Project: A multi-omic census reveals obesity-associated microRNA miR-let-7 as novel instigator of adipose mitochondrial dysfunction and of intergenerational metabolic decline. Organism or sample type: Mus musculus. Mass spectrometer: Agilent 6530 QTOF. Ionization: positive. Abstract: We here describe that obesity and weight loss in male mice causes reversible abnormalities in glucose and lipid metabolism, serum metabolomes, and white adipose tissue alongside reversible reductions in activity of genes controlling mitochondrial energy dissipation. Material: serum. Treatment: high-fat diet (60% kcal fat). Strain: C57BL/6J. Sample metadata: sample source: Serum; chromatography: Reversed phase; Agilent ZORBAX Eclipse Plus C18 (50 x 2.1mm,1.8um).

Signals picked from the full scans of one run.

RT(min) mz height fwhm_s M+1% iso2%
9.41 145.079 1.9e3 6 - -
9.41 135.002 7.5e2 5 - -
9.41 722.504 7.5e2 6 - -
9.42 228.270 2.1e3 3 - -
9.42 178.123 1.5e3 16 - -
9.43 406.202 9.2e2 7 - -
9.44 455.303 1.3e3 3 - -
9.44 90.935 8.5e2 6 - -
9.44 999.700 7.5e2 5 63 -
9.44 480.235 9.5e2 9 - -
9.44 1014.674 8.7e2 6 - -
9.45 943.986 1.1e3 6 - -
9.45 899.436 1.0e3 8 - -
9.46 957.674 7.9e2 4 - -
9.46 195.126 7.6e2 4 - -
9.46 426.313 8.2e2 7 - -
9.46 276.171 6.8e2 3 - -
9.47 124.085 8.8e2 5 - -
9.47 100.186 7.4e2 3 - -
9.47 443.301 1.4e3 3 - -
9.47 523.241 6.9e2 2 - -
9.48 140.068 9.4e2 8 - -
9.49 480.227 1.1e3 1 - -
9.50 102.959 9.4e2 6 - -
9.50 84.946 9.3e2 3 - -
9.50 223.990 1.8e3 4 - -
9.50 280.149 1.4e3 5 - -
9.50 190.978 1.2e3 6 - -
9.50 306.896 1.0e3 5 - -
9.51 182.962 1.4e3 3 - -
9.51 521.240 1.3e3 5 - -
9.51 346.131 1.2e3 7 - -
9.51 227.129 1.0e3 3 - -
9.51 211.948 8.7e2 6 - -
9.51 85.941 1.7e3 9 - -
9.51 114.955 1.1e3 5 - -
9.51 471.283 8.6e2 8 - -
9.51 86.948 8.2e2 5 - -
9.52 100.959 3.3e3 8 - -
9.52 70.992 2.2e3 7 - -
9.52 138.979 8.7e2 8 - -
9.52 122.095 8.4e2 2 - -
9.52 187.982 3.9e3 4 - -
9.52 92.504 2.2e3 8 - -
9.52 139.988 1.4e3 7 - -
9.53 124.964 3.4e3 9 - -
9.53 111.021 3.4e3 8 - -
9.53 279.149 2.7e3 3 - -
9.53 112.017 1.5e3 8 - -
9.53 141.990 1.2e3 5 - -
9.53 943.992 8.7e2 14 - -
9.53 397.238 8.1e2 7 - -
9.53 87.936 8.0e2 6 - -
9.53 97.953 6.8e2 2 - -
9.53 91.008 3.3e3 7 - -
9.53 92.007 2.1e3 8 - -
9.53 126.961 1.3e3 6 - -
9.53 86.947 9.3e2 5 - -
9.54 422.321 8.6e2 2 - -
9.54 93.504 6.8e2 4 - -
9.55 443.308 1.4e3 8 - -
9.55 145.111 1.0e3 4 - -
9.55 359.880 8.1e2 3 - -
9.55 223.989 3.0e3 12 - -
9.55 110.008 2.5e3 5 - -
9.55 100.156 1.6e3 2 - -
9.55 443.303 1.5e3 3 - -
9.55 252.860 8.7e2 5 - -
9.55 471.277 8.0e2 2 - -
9.55 280.153 7.9e2 3 - -
9.56 291.890 3.8e3 6 16 70
9.56 60.045 2.0e3 11 - -
9.56 169.043 1.1e3 2 - -
9.56 352.337 1.1e3 28 - -
9.56 250.866 1.0e3 2 - -
9.56 334.912 9.6e2 4 - -
9.56 279.152 1.6e3 3 38 -
9.56 257.938 1.2e3 6 - -
9.56 227.126 1.1e3 5 - -
9.56 173.079 8.7e2 7 - -
9.57 139.985 1.5e3 2 - -
9.57 250.862 1.3e3 3 - -
9.57 332.917 1.1e3 5 - -
9.57 295.886 1.1e3 6 - -
9.57 421.845 7.9e2 4 - -
9.57 503.270 1.1e3 6 38 -
9.57 128.017 9.6e2 4 - -
9.57 122.093 7.0e2 3 - -
9.57 153.036 6.8e2 2 - -
9.58 273.917 3.2e3 5 - -
9.58 275.912 1.7e3 2 - -
9.58 110.010 2.5e3 6 - -
9.58 147.978 1.1e3 3 - -
9.58 145.113 8.1e2 6 - -
9.58 152.948 7.4e2 3 - -
9.59 151.035 2.6e3 7 - -
9.59 232.890 1.5e3 5 - -
9.59 90.584 1.2e3 5 - -
9.59 459.279 1.0e3 2 - -
9.59 137.963 7.1e2 8 - -
9.60 140.962 3.6e3 8 - -
9.60 234.889 8.5e2 4 - -
9.60 181.989 1.7e3 6 - -
9.61 248.865 8.4e2 5 - -
9.61 270.166 7.9e2 2 - -
9.61 230.891 2.6e3 7 - -
9.61 214.918 1.7e3 4 - -
9.61 270.922 9.2e2 5 - -
9.61 129.977 6.8e2 5 - -
9.62 61.008 4.2e3 6 - -
9.62 289.890 3.0e3 6 - -
9.62 153.959 6.8e2 4 - -
9.63 271.917 4.2e3 7 - -
9.63 89.009 1.1e3 4 - -
9.63 110.014 2.0e3 11 - -
9.63 87.510 7.9e2 13 - -
9.63 417.850 7.3e2 8 - -
9.64 109.948 1.3e3 2 - -
9.64 272.916 8.1e2 3 - -
9.64 140.068 7.6e2 6 - -
9.64 145.080 8.2e2 2 - -
9.64 417.845 7.7e2 5 - -
9.65 149.985 1.8e3 5 - -
9.65 153.953 9.1e2 3 - -
9.66 133.973 1.2e3 5 - -
9.66 178.990 6.8e2 12 - -
9.66 286.892 1.2e3 7 - -
9.66 151.952 9.9e2 7 - -
9.67 285.894 1.6e3 8 - -
9.67 100.933 1.3e3 2 - -
9.67 145.973 1.3e3 4 - -
9.68 299.900 7.7e2 3 - -
9.68 154.968 2.5e3 23 - -
9.68 83.939 8.1e2 3 - -
9.68 151.033 7.6e2 6 - -
9.68 190.976 6.8e2 12 - -
9.69 285.897 1.5e3 8 - -
9.69 304.897 9.6e2 6 - -
9.69 363.794 8.8e2 7 - -
9.69 376.823 8.2e2 6 - -
9.69 457.278 7.0e2 3 - -
9.69 55.935 9.5e2 2 - -
9.70 186.976 2.4e3 6 - -
9.70 328.916 1.7e3 7 - -
9.71 68.994 3.1e3 18 - -
9.71 295.884 1.3e3 5 - -
9.72 139.964 4.0e3 17 - -
9.72 246.863 3.7e3 8 - -
9.72 200.994 1.3e3 9 - -
9.72 259.893 6.8e2 6 - -
9.72 133.970 9.1e2 5 - -
9.73 89.609 8.7e2 6 - -
9.73 183.990 3.4e3 13 - -
9.73 304.892 1.1e3 6 - -
9.73 95.963 1.0e3 7 - -
9.73 130.006 1.0e3 4 - -
9.74 137.966 7.0e2 4 - -
9.74 186.972 1.9e3 3 - -
9.74 100.933 1.4e3 3 - -
9.75 111.020 7.5e2 3 - -
9.76 259.890 9.5e2 4 - -
9.76 132.930 8.3e2 2 - -
9.76 277.861 2.6e3 4 - -
9.77 318.887 1.7e3 4 - -
9.77 90.903 1.4e3 3 - -
9.77 308.859 1.1e3 2 - -
9.77 129.934 8.1e2 2 - -
9.77 320.884 7.2e2 4 - -
9.77 120.967 7.1e2 12 - -
9.77 133.927 3.4e3 3 - -
9.77 121.140 1.5e3 26 - -
9.77 170.962 1.1e3 4 - -
9.77 59.061 9.9e2 3 - -
9.77 279.859 9.6e2 4 - -
9.78 156.965 9.9e2 12 - -
9.78 118.909 8.4e2 3 - -
9.78 100.157 8.4e2 2 - -
9.78 147.979 7.1e2 5 - -
9.78 90.009 3.3e3 17 - -
9.78 294.862 6.8e2 2 - -
9.79 924.006 7.4e2 3 - -
9.80 282.914 1.5e3 3 - -
9.80 241.884 2.3e3 3 - -
9.80 282.910 1.7e3 4 - -
9.80 117.938 7.1e2 4 - -
9.81 88.509 2.6e3 14 - -
9.81 108.961 2.3e3 16 - -
9.81 56.943 1.4e3 17 - -
9.81 111.019 6.8e2 9 - -
9.82 89.008 1.2e3 3 - -
9.82 304.893 1.1e3 4 - -
9.82 142.963 2.8e3 7 - -
9.82 288.895 1.1e3 7 - -
9.82 100.931 9.8e2 3 - -
9.83 149.987 3.0e3 18 - -
9.83 186.973 2.0e3 6 - -
9.83 328.916 1.2e3 5 - -
9.83 285.897 1.0e3 3 - -
9.83 178.990 7.6e2 7 - -
9.85 109.946 2.2e3 18 - -
